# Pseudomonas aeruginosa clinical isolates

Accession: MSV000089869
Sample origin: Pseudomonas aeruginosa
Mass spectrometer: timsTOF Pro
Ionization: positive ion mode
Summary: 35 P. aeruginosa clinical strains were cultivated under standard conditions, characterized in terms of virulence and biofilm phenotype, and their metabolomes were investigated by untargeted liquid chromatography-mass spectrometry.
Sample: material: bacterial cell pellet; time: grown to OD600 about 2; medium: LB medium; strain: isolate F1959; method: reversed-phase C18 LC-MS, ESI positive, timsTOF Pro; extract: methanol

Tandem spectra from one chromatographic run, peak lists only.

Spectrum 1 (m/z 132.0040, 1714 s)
| m/z | rel. int. |
|---|---|
| 118.9949 | 8 |
| 116.9993 | 9 |
| 116.9355 | 5 |
| 103.0537 | 10 |
| 90.9891 | 12 |
| 88.9931 | 100 |
| 88.9618 | 7 |
| 78.9968 | 24 |
| 77.0373 | 20 |
| 72.9720 | 14 |
| 71.9292 | 8 |
| 62.9821 | 32 |
| 60.9859 | 59 |
| 55.9346 | 13 |

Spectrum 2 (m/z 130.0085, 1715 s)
| m/z | rel. int. |
|---|---|
| 118.9878 | 9 |
| 116.9728 | 8 |
| 90.9883 | 28 |
| 88.9927 | 100 |
| 72.9971 | 6 |
| 72.9718 | 8 |
| 71.9298 | 10 |
| 68.9510 | 6 |
| 62.9817 | 14 |
| 60.9861 | 80 |
| 56.9657 | 11 |
| 55.9330 | 8 |
| 51.0212 | 8 |
| 45.9774 | 6 |

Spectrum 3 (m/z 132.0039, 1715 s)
| m/z | rel. int. |
|---|---|
| 118.9824 | 16 |
| 113.9567 | 11 |
| 106.0663 | 9 |
| 91.9737 | 13 |
| 90.9881 | 11 |
| 88.9929 | 45 |
| 78.9969 | 10 |
| 77.0434 | 11 |
| 67.9943 | 9 |
| 62.9814 | 32 |
| 60.9854 | 100 |
| 57.9330 | 12 |
| 56.9634 | 9 |
| 45.9787 | 11 |

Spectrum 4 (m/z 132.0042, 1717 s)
| m/z | rel. int. |
|---|---|
| 118.9930 | 5 |
| 116.9366 | 13 |
| 115.9679 | 9 |
| 94.0412 | 10 |
| 90.9874 | 33 |
| 88.9927 | 47 |
| 84.0461 | 9 |
| 80.9943 | 12 |
| 67.9981 | 14 |
| 60.9858 | 100 |
| 58.9578 | 5 |
| 56.0480 | 14 |

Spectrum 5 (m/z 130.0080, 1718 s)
| m/z | rel. int. |
|---|---|
| 108.9990 | 7 |
| 90.9891 | 26 |
| 90.9047 | 7 |
| 88.9921 | 89 |
| 81.9772 | 7 |
| 80.9948 | 9 |
| 79.0049 | 7 |
| 78.9963 | 35 |
| 67.9733 | 9 |
| 62.9816 | 28 |
| 60.9859 | 100 |
| 58.9617 | 8 |
| 57.9338 | 17 |
| 55.0546 | 16 |

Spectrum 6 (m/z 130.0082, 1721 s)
| m/z | rel. int. |
|---|---|
| 90.9880 | 62 |
| 88.9918 | 100 |
| 80.9917 | 23 |
| 78.9982 | 17 |
| 77.0374 | 19 |
| 75.0320 | 10 |
| 72.9718 | 10 |
| 69.0341 | 11 |
| 68.9535 | 12 |
| 62.9813 | 33 |
| 60.9862 | 40 |
| 58.9696 | 13 |
| 56.9636 | 14 |
| 55.9335 | 18 |

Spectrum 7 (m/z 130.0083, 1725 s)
| m/z | rel. int. |
|---|---|
| 116.9888 | 40 |
| 106.9915 | 16 |
| 104.9700 | 6 |
| 88.9812 | 100 |
| 86.0973 | 7 |
| 86.0173 | 20 |
| 84.0795 | 12 |
| 81.9777 | 8 |
| 78.9964 | 43 |
| 70.0643 | 7 |
| 63.9843 | 9 |
| 60.9861 | 62 |
| 58.9683 | 8 |
| 58.9610 | 6 |

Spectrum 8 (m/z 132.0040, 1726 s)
| m/z | rel. int. |
|---|---|
| 118.9944 | 8 |
| 116.9331 | 13 |
| 99.0078 | 14 |
| 90.9883 | 24 |
| 88.9925 | 100 |
| 88.9141 | 10 |
| 72.9736 | 12 |
| 68.9510 | 11 |
| 60.9859 | 82 |
| 59.9301 | 13 |
| 58.0521 | 15 |
| 56.9640 | 19 |
| 56.0473 | 7 |
| 45.9775 | 12 |

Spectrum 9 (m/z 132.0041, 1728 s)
| m/z | rel. int. |
|---|---|
| 116.9981 | 15 |
| 116.9879 | 9 |
| 116.9297 | 16 |
| 90.9890 | 9 |
| 88.9922 | 49 |
| 86.9752 | 10 |
| 84.9594 | 13 |
| 81.9587 | 9 |
| 77.0365 | 13 |
| 62.9830 | 15 |
| 61.0086 | 8 |
| 60.9858 | 100 |
| 56.9640 | 23 |
| 56.0483 | 15 |

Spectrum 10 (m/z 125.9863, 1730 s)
| m/z | rel. int. |
|---|---|
| 116.9305 | 11 |
| 108.7017 | 5 |
| 84.9596 | 100 |
| 65.0381 | 13 |
| 64.4668 | 11 |

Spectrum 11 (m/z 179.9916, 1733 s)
| m/z | rel. int. |
|---|---|
| 156.9742 | 24 |
| 148.9600 | 14 |
| 138.9637 | 42 |
| 123.0545 | 11 |
| 121.9536 | 10 |
| 120.9536 | 100 |
| 118.0441 | 19 |
| 116.9348 | 14 |
| 110.1081 | 11 |
| 109.0643 | 16 |
| 102.9994 | 16 |
| 91.0533 | 11 |
| 88.9926 | 18 |
| 84.9613 | 13 |

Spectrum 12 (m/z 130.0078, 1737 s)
| m/z | rel. int. |
|---|---|
| 130.0069 | 8 |
| 116.9876 | 28 |
| 99.9744 | 10 |
| 88.9807 | 100 |
| 88.9521 | 13 |
| 86.0190 | 6 |
| 84.9568 | 9 |
| 84.0818 | 25 |
| 78.9965 | 32 |
| 72.9977 | 8 |
| 70.0644 | 10 |
| 60.9862 | 15 |
| 56.9630 | 13 |
| 55.9346 | 8 |

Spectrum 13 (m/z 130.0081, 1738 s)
| m/z | rel. int. |
|---|---|
| 90.9892 | 28 |
| 88.9921 | 95 |
| 84.0778 | 10 |
| 78.9961 | 20 |
| 77.0375 | 12 |
| 76.9792 | 9 |
| 72.9732 | 8 |
| 62.9814 | 15 |
| 62.9290 | 7 |
| 60.9858 | 100 |
| 59.9771 | 11 |
| 59.9661 | 9 |
| 56.9635 | 9 |
| 55.9339 | 22 |

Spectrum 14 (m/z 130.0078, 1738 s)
| m/z | rel. int. |
|---|---|
| 116.9967 | 8 |
| 116.9874 | 33 |
| 116.9351 | 5 |
| 106.9946 | 4 |
| 105.0451 | 4 |
| 102.0517 | 5 |
| 97.0067 | 4 |
| 88.9924 | 27 |
| 88.9809 | 100 |
| 88.9532 | 11 |
| 86.0174 | 31 |
| 78.9967 | 31 |
| 60.9861 | 22 |
| 58.9875 | 7 |

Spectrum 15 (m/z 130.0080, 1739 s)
| m/z | rel. int. |
|---|---|
| 126.9661 | 6 |
| 124.9639 | 5 |
| 116.9868 | 46 |
| 116.9320 | 10 |
| 100.9448 | 7 |
| 88.9934 | 12 |
| 88.9802 | 75 |
| 87.1217 | 5 |
| 79.0262 | 11 |
| 78.9976 | 10 |
| 72.0841 | 14 |
| 60.9857 | 100 |

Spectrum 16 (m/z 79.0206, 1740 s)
| m/z | rel. int. |
|---|---|
| 79.0207 | 71 |
| 63.9972 | 100 |
| 62.0177 | 6 |
| 61.0099 | 11 |
| 46.9942 | 6 |

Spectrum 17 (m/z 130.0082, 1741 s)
| m/z | rel. int. |
|---|---|
| 96.9896 | 8 |
| 90.9968 | 7 |
| 90.9885 | 11 |
| 88.9921 | 34 |
| 84.0796 | 9 |
| 82.9611 | 6 |
| 80.9924 | 8 |
| 78.9953 | 9 |
| 72.9710 | 6 |
| 60.9859 | 100 |
| 58.9692 | 8 |
| 56.0505 | 13 |
| 55.9336 | 13 |
| 55.0170 | 12 |

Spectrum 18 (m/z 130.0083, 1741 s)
| m/z | rel. int. |
|---|---|
| 116.9876 | 33 |
| 108.9599 | 6 |
| 106.9923 | 14 |
| 91.9720 | 8 |
| 88.9926 | 19 |
| 88.9815 | 100 |
| 86.0184 | 19 |
| 85.0638 | 5 |
| 81.9760 | 8 |
| 78.9999 | 21 |
| 76.9818 | 7 |
| 68.0057 | 6 |
| 67.9737 | 6 |
| 60.9858 | 35 |

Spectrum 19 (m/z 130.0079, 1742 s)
| m/z | rel. int. |
|---|---|
| 116.9863 | 28 |
| 103.0516 | 8 |
| 89.9854 | 10 |
| 88.9810 | 77 |
| 88.1109 | 4 |
| 86.0193 | 21 |
| 82.9748 | 13 |
| 78.9966 | 10 |
| 74.0257 | 10 |
| 71.9314 | 7 |
| 67.9334 | 15 |
| 60.9852 | 100 |

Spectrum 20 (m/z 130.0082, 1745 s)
| m/z | rel. int. |
|---|---|
| 117.9300 | 13 |
| 116.9900 | 7 |
| 106.9911 | 18 |
| 88.9944 | 18 |
| 88.9815 | 100 |
| 88.9567 | 7 |
| 88.9290 | 6 |
| 86.0595 | 8 |
| 80.9801 | 9 |
| 79.0003 | 18 |
| 71.0474 | 11 |
| 69.9847 | 7 |
| 60.9871 | 28 |
| 55.9346 | 12 |

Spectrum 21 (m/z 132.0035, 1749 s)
| m/z | rel. int. |
|---|---|
| 116.9999 | 8 |
| 116.9285 | 7 |
| 90.9879 | 12 |
| 88.9923 | 70 |
| 82.9312 | 6 |
| 80.9926 | 8 |
| 78.9997 | 11 |
| 72.9719 | 12 |
| 67.9736 | 21 |
| 67.9332 | 9 |
| 62.9817 | 15 |
| 60.9859 | 100 |
| 56.9642 | 14 |
| 55.9332 | 12 |

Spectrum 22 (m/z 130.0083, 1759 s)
| m/z | rel. int. |
|---|---|
| 116.9865 | 41 |
| 116.9314 | 11 |
| 106.9929 | 10 |
| 100.9540 | 7 |
| 88.9913 | 27 |
| 88.9814 | 100 |
| 86.0177 | 10 |
| 78.9959 | 48 |
| 69.9828 | 12 |
| 60.9845 | 25 |

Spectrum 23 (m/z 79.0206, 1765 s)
| m/z | rel. int. |
|---|---|
| 79.0205 | 70 |
| 63.9971 | 100 |
| 62.9887 | 3 |
| 62.0181 | 7 |
| 61.0102 | 12 |
| 46.9945 | 6 |
